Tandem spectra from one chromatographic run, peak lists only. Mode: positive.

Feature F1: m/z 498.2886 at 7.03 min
196.1126 39
197.1193 461
198.1225 67
210.1289 62
211.1351 999
212.1389 170
498.2886 269

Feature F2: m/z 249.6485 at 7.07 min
146.0608 35
177.0805 42
182.0964 42
183.1060 38
196.1131 104
197.1196 999
198.1232 176
211.1357 103

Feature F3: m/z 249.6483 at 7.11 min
146.0613 41
177.0786 48
182.0966 38
183.1053 37
196.1127 185
197.1196 999
198.1229 165
211.1362 96

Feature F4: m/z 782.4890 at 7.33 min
182.0979 59
183.1037 999
184.1073 150
197.1192 219
211.1356 31
391.2464 37
470.2540 44
552.3369 146
553.3432 50
782.4839 43

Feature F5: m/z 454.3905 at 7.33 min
85.0298 115
120.0923 57
123.1159 50
138.1163 58
151.0800 65
159.0787 56
179.1019 63
181.1044 52
182.0962 69
183.1042 999
184.1063 221
185.0079 53
219.1746 87
230.2180 59
247.0524 54
265.2476 50
273.1850 51
273.2262 56
297.1403 62
315.0677 59
425.0459 73
454.3902 231

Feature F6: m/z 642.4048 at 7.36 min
210.1291 152
211.1351 999
212.1370 148
333.2411 401
334.2446 65

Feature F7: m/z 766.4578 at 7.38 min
183.1028 237
197.1219 161
207.1037 181
208.1090 208
209.1199 999
211.1304 171
307.1896 157
309.2076 165
321.2050 117
361.2036 121
367.2085 130
378.2070 150
379.2123 850
380.2255 155
393.2234 121
475.3104 102
475.3415 122
482.2574 153
493.3174 236
494.3253 243
562.3205 101
652.3476 178

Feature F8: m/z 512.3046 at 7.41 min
196.1146 34
197.1199 302
198.1227 38
210.1288 67
211.1352 999
212.1384 159
239.1680 52
512.3046 270

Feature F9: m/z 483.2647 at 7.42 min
182.0974 41
183.1027 62
184.0745 90
189.1671 44
195.1014 57
196.1129 53
197.1194 804
198.1222 86
210.1298 131
211.0963 70
211.1354 999
212.1377 185
339.1813 63
346.1954 150
346.6895 172
347.6982 58
399.1711 67
436.2559 39
464.2568 50
480.4163 52
481.2529 43
483.2677 132

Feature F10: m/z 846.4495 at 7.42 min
196.1134 104
197.1191 999
198.1232 106

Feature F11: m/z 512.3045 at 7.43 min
196.1131 39
197.1193 310
198.1231 42
210.1286 92
211.1351 999
212.1387 138
239.1667 55
512.3043 258

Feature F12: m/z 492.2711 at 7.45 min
183.1033 243
184.1067 49
195.1035 154
196.1122 107
197.1192 460
198.1221 74
210.1278 113
211.1352 999
212.1386 153
482.2621 55

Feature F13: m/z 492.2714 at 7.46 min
182.0970 40
183.1030 297
184.1056 51
195.1043 159
196.1109 58
197.1189 186
210.1281 112
211.1350 999
212.1391 111

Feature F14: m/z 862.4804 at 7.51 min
210.1284 102
211.1350 999
212.1379 143

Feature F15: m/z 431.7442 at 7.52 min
135.0785 44
161.1584 33
195.1052 42
209.1187 242
210.1286 74
211.1353 999
212.1380 240
237.1155 194
239.1374 30
319.1942 82
414.2006 34
415.1950 37

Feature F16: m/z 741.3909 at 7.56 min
182.1073 129
183.1143 203
199.1098 157
212.1193 55
213.1252 372
214.1291 55
326.1530 38
453.2311 147
454.2368 999
455.2408 308
456.2430 53
467.2458 106
468.2522 678
469.2561 218
470.2599 35

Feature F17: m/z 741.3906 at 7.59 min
181.1006 44
182.1075 196
183.1148 222
184.1213 33
198.1026 49
199.1106 147
200.1131 30
212.1190 98
213.1256 490
214.1299 75
326.1507 53
453.2309 239
454.2369 999
455.2418 278
456.2458 51
467.2464 156
468.2521 725
469.2569 227
470.2611 35

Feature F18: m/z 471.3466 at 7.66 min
99.0847 93
134.0586 81
149.1333 80
150.0622 81
151.0775 112
155.0159 96
182.0966 235
183.1041 890
184.1059 115
191.0287 103
196.1125 101
197.1192 410
198.1249 110
211.1346 86
217.0558 109
223.1422 107
243.1728 83
321.2800 674
322.2790 124
340.1947 80
455.2592 103
471.3456 999

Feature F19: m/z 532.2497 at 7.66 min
161.1274 33
184.8659 32
185.1317 52
196.1110 56
197.1193 527
197.1553 35
198.1286 46
210.1285 132
211.1344 999
212.1373 114
215.0603 31
223.0975 47
256.8291 32
291.9243 31
502.2186 32
517.2356 33
532.2469 237

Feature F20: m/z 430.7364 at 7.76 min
210.1287 103
211.1351 999
212.1390 165
234.0926 45
235.0990 535
236.1023 95
380.1518 32

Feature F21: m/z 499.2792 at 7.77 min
154.0930 31
177.0718 33
196.1139 75
197.1196 252
206.9940 30
210.1276 145
211.1340 999
212.1382 179
235.0975 42
379.1900 32
482.2589 86
483.2601 57
496.4321 32
497.2867 35
497.3315 159
499.2837 46

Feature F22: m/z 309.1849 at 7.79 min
195.1040 31
196.1133 342
197.1193 999
198.1231 170
210.1296 190
211.1345 917
212.1390 160
250.1116 40
263.1172 33
264.1266 73
265.1347 520
266.1387 98
277.0995 50

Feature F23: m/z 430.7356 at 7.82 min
95.0864 54
113.0598 54
145.1097 58
148.0242 57
151.0777 82
163.1095 57
165.0020 57
182.9907 58
192.9957 57
195.1004 96
197.1190 105
205.1934 53
211.1362 999
212.1374 91
216.0279 55
229.1951 59
235.1022 357
236.1030 178
291.1331 61
341.2623 71
382.1860 56
389.0270 75

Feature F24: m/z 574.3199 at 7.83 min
197.1192 139
210.1296 113
211.1352 999
212.1379 142

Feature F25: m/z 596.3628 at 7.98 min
197.1209 351
198.1236 78
210.1285 99
211.1362 999
212.1362 150
265.2525 31
282.2781 65
334.1690 35
390.3405 37
441.2635 38
596.3641 261

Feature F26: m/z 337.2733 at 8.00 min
130.9993 316
140.9848 491
143.0002 279
147.0014 198
149.0133 430
151.0085 303
163.0083 214
169.0206 304
170.9963 466
172.9936 217
174.9913 809
176.9858 364
177.0241 191
185.0099 376
189.0057 999
191.0019 315
197.0108 258
199.0289 222
215.0228 208
225.0478 233
319.1969 342
337.2725 369

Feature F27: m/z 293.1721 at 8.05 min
166.0751 34
167.0837 31
182.0946 37
185.1177 36
196.1128 525
197.1188 999
198.1219 217
210.1282 112
211.1365 192
212.1429 35
263.1203 107
264.1262 111
275.1119 33

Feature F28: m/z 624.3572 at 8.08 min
210.1284 35
211.1353 480
212.1387 71
393.9724 40
455.9910 36
475.9943 37
477.9926 53
540.0096 141
558.0194 49
622.0326 999

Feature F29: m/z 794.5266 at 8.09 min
197.1186 51
210.1279 146
211.1357 999
212.1373 191
538.5258 42

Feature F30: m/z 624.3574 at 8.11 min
210.1295 73
211.1349 757
212.1376 89
393.9746 33
455.9899 39
475.9977 34
477.9916 68
540.0084 156
558.0187 62
622.0322 999

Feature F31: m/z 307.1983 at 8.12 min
91.0559 46
95.0886 52
97.1077 55
101.0619 46
109.0995 43
119.0877 81
133.9656 42
144.0813 68
163.1481 110
182.0959 127
196.1141 256
197.1185 999
198.1219 310
203.1025 44
210.1287 42
211.1348 383
212.1439 90
218.8729 56
228.0808 42
246.2299 76
287.1507 46
305.1626 47

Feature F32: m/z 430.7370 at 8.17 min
107.0851 43
165.0897 37
175.1470 36
196.1123 124
197.1181 999
198.1240 140
207.1022 49
234.0930 46
235.0986 608
236.1016 73
345.1773 49
346.1770 30

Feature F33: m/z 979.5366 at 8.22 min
210.1284 82
211.1351 999
212.1379 135
705.3911 58
706.4009 305
707.4033 119
708.4044 35
979.5279 36

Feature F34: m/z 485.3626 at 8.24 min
85.0269 11
91.0607 12
144.0425 11
159.9735 10
173.1365 15
177.0160 12
182.0930 11
187.0362 101
197.1189 177
198.1205 45
205.0477 10
210.1271 13
211.1351 65
212.1347 22
263.2091 10
310.1693 14
315.0500 10
384.3363 19
467.3103 16
467.3545 13
483.3462 14
485.3631 999

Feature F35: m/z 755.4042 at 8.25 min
182.1073 117
183.1138 254
212.1183 91
213.1252 540
214.1283 91
326.1541 31
467.2451 150
468.2521 999
469.2562 322
470.2575 47

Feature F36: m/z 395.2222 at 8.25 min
116.9724 241
131.0008 310
145.0151 179
148.9626 449
149.0118 204
156.9796 187
157.0166 293
158.9957 351
161.0117 199
163.0275 175
170.9974 384
173.0106 381
174.9915 965
176.9866 327
177.0060 434
181.0518 267
185.0116 299
189.0066 999
191.0017 283
203.0232 318
313.1660 222
367.2024 237

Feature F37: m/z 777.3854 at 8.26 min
118.0872 9
127.1136 6
196.1133 7
197.1183 17
210.1315 6
211.1350 18
213.1263 9
233.1499 6
318.1772 8
366.0466 5
423.2682 5
468.2507 14
469.2502 17
470.2478 6
471.2573 8
769.4023 5
775.3693 18
777.3873 999

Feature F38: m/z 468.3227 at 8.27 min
136.1250 56
151.0768 101
169.0163 64
169.9221 64
181.0434 57
182.1053 61
183.1022 101
187.0378 166
190.0576 99
197.1168 114
198.1214 77
213.0995 69
246.0820 100
275.2326 61
277.2130 58
289.0871 72
289.1813 56
297.8110 65
319.2635 506
421.2031 113
453.3601 71
468.3246 999

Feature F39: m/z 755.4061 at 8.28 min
83.0917 78
150.0868 64
182.1071 108
183.1166 324
184.0276 60
211.1330 213
212.1211 158
213.1263 405
229.0566 54
292.9362 58
303.9717 50
326.1569 60
365.2991 61
367.8221 53
368.2182 116
370.2086 52
466.8014 49
467.2441 154
468.2550 999
469.2563 214
470.2559 144
568.8228 53

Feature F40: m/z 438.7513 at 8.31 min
209.1195 127
210.1273 91
211.1348 999
212.1388 149
236.1084 37
237.1152 175
239.1285 43
319.1936 100

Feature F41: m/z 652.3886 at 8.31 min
197.1187 37
210.1290 132
211.1353 999
212.1392 164

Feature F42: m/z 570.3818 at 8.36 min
196.1135 74
197.1190 379
210.1300 115
211.1355 999
212.1383 120
570.3854 212

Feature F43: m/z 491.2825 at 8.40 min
183.1020 31
195.0971 30
197.1193 74
210.1279 270
211.1347 999
212.1381 140

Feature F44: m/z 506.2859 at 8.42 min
196.1129 60
197.1191 344
198.1219 52
210.1287 154
211.1354 999
212.1382 190
496.2730 165
497.2771 58

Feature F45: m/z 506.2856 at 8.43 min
196.1133 55
197.1192 374
198.1209 51
210.1278 153
211.1351 999
212.1391 131
496.2727 155
497.2766 58

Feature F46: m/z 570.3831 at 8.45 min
196.1119 33
197.1192 458
198.1223 54
210.1272 72
211.1351 999
212.1383 173
570.3826 405

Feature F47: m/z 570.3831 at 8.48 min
196.1133 95
197.1193 533
198.1227 73
210.1295 95
211.1353 999
212.1390 204
570.3824 324

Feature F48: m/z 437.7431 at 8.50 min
210.1286 91
211.1354 999
212.1390 188
234.0933 36
235.0988 459
236.1048 77
237.1137 51
317.1761 40
345.1715 56
377.1993 34

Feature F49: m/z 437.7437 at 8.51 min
210.1288 87
211.1349 999
212.1384 167
234.0920 44
235.0986 544
236.1017 100
237.1135 35
345.1716 48
380.1500 32

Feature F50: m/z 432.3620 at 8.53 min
97.1077 72
107.0935 50
121.1061 56
122.9720 56
123.0806 62
150.0710 174
151.0778 535
152.0768 169
163.1199 51
173.0978 51
175.0283 53
175.1154 67
177.0934 83
191.1076 228
192.1123 58
205.1208 71
217.8893 52
235.1035 63
375.2910 56
414.3466 999
415.3499 205
430.2946 49

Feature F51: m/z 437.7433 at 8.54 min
210.1289 117
211.1352 999
212.1379 155
234.0931 54
235.0989 539
236.1028 94

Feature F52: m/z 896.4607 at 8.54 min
97.1020 48
152.1049 41
171.1296 40
178.9990 29
182.0995 32
210.1320 37
211.1366 202
212.1371 47
267.1578 34
295.1992 31
397.1040 37
398.7574 30
432.2203 28
479.2245 35
495.5851 33
523.3201 28
545.0418 31
555.2177 32
557.7841 31
706.6967 28
748.0037 31
896.4590 999

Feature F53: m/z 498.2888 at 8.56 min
192.1026 213
193.1041 43
210.1285 106
211.1355 999
212.1379 173
328.1929 60
335.2142 127
336.2139 41
438.2657 158
439.2700 66

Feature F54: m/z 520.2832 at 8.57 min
210.1283 101
211.1350 999
212.1382 134

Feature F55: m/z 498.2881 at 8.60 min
97.0676 32
115.9638 32
192.1040 39
197.1205 130
210.1329 84
211.1359 999
212.1361 115
335.2160 220
336.2138 46
498.2866 55

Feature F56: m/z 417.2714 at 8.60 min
98.1023 44
116.9852 38
123.0806 38
138.0987 35
142.9990 38
182.1596 41
196.1123 47
197.1201 236
198.1233 112
208.1721 164
210.9541 38
211.1355 999
212.1366 267
213.1400 39
241.1583 38
247.8834 62
251.8616 36
308.8600 36
332.1994 38
360.1797 54
371.2549 45
415.2799 52

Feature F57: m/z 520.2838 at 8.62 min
210.1288 106
211.1353 999
212.1388 159

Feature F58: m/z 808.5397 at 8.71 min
210.1310 131
211.1351 999
212.1389 133

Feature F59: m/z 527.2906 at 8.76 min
210.1285 105
211.1352 999
212.1392 155

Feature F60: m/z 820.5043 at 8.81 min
163.1125 55
184.0758 147
211.1341 181
213.1472 39
221.1179 48
233.1302 46
234.1310 44
333.2437 39
369.1632 38
397.3130 57
504.3429 49
515.3408 156
529.3143 70
530.3215 87
532.3453 217
533.3491 999
534.3527 513
535.3614 107
614.8208 47
802.4946 68
817.4850 73
820.5077 96

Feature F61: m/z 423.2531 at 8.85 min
116.9852 291
130.9996 265
148.9600 343
149.0137 275
151.0064 178
156.9829 195
158.9979 210
169.0308 216
171.0004 267
173.0122 432
174.9931 923
176.9879 575
178.9993 172
183.0323 183
184.9848 284
185.0099 458
187.0364 163
189.0064 999
191.0159 377
195.0671 270
199.0305 319
203.0210 315

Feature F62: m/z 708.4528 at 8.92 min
184.0745 324
185.0777 32
210.1284 76
211.1343 999
212.1390 184
498.2902 139
499.2948 52

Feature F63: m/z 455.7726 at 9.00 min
183.1047 251
184.1078 54
196.1207 53
210.1283 134
211.1355 999
212.1409 211
213.1410 55

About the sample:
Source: Mus musculus
Instrument: impact
Material: caecum tissue
Extract: methanol-water (1:1)
Method: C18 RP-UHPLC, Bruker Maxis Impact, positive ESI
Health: healthy
Study: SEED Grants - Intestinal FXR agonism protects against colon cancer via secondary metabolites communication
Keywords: SEED Grants, Mouse, GNPS, Metabolomics
Accession: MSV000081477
